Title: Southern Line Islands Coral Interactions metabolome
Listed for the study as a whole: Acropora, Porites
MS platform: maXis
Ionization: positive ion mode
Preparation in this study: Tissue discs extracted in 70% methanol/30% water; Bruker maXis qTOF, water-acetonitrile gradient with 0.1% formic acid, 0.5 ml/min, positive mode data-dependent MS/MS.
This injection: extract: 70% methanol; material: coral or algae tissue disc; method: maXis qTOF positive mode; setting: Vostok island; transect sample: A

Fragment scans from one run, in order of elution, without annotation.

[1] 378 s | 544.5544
strong (>30%): 184.1445
medium (5-30%): 258.2114 289.2468 361.4281 166.1281 544.5529 313.3266 209.0873 105.1136 527.5346 125.0413 176.2077 329.7219 247.2723 296.2247 460.2216 483.4514 263.1538 519.4102 125.0592 278.2231 335.3917

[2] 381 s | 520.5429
strong (>30%): 184.1417
medium (5-30%): 293.2884 520.5435 289.2603 104.1431 243.1859 408.9601 311.0863 162.2007 258.2190 158.0224 99.0211 224.2204 356.7623 361.4432 518.5059 191.0973 320.3061 429.2723 109.1432 114.9004 253.2465

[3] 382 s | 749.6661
strong (>30%): 749.6627
medium (5-30%): 383.8107 587.5462 598.1884 459.3423 516.1717 390.4568 598.5049 395.3887 191.1881 175.2048 384.3100 453.3596 378.3436 738.2039 176.0255 250.2799 395.2977 406.4643 689.4551 743.3506 369.2234

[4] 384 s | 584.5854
strong (>30%): 525.4838 526.4900
medium (5-30%): 401.6829 526.5385 184.1437 305.2889 338.3728 399.3645 425.4332 466.4555 279.2567 123.1313 101.0987 149.1843 316.2932 303.7609 355.4063 365.1270 559.1699 123.0871 321.1973 351.3316

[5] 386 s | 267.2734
strong (>30%): 99.0198
medium (5-30%): 123.1283 115.0668 116.0683 147.1322 121.1454 129.0155 219.1674 93.0817 120.1261 225.1244 227.1748 115.0946 165.1035 201.1568 185.1920 209.1852 133.0781 162.1627 117.0374 153.0971 107.0880

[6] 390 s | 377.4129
strong (>30%): 159.1798 129.1158 267.3086 145.1577 175.2157 225.2441 121.1438 187.2118 131.1335 161.1909 133.1528 185.2028 141.1216 229.1682 105.1107 117.1115 285.3243 200.2276 308.9939 201.2186 134.1549 149.1891

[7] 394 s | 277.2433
strong (>30%): 149.0776 147.0861 131.0484 238.1158 123.0849 138.0724 206.0875 121.1476 162.1500 182.9963 235.0434 270.0044 117.0633 147.1717 224.2242 187.0712 241.0056 245.0176 153.0035 156.0941 226.0482 91.0896

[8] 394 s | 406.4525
strong (>30%): 389.4258 390.4124 206.2047 108.1183 93.1048 136.1031 220.1852 139.1199 375.2758 99.0786 223.1427 190.2316 346.3618 140.1242 221.1787 387.4145 105.1075 121.1461 138.0865 388.4379 178.1684 208.1758

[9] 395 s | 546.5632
strong (>30%): 184.1415
medium (5-30%): 125.0448 185.1473 367.6531 153.1094 287.1618 227.2858 294.2786 296.1048 335.3880 438.4015 173.0775 289.2129 367.3525 280.2688 147.0332 221.1639 304.3301 307.3167 433.4063 471.3914 544.5549

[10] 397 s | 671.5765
strong (>30%): 671.5790 283.1288 492.5086
medium (5-30%): 491.4374 390.4519 429.4642 528.7834 263.2216 669.6725 227.2198 372.2703 324.3800 355.3914 169.1667 446.8858 603.4968 284.1174 137.1105 375.2141 211.2313 293.2415 372.7736

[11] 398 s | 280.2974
strong (>30%): 136.9817 149.0772 224.2100 168.0901 169.0952 280.2958 118.9626 121.0704 195.1707 225.2226 172.2014 107.0983 156.1538 102.9656 192.1306 135.1712 245.0332
medium (5-30%): 166.0922 192.0809 146.9801 152.1602 185.1893

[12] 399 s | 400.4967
strong (>30%): 342.3931 123.0258 241.7569 220.0523 175.1738 109.1417 170.1782 95.1215 251.9989 284.9731 144.1517 361.0450 175.0158 290.2220 107.1175 185.1624 233.1538 383.3573 162.0237 254.2481 343.3994 99.0238
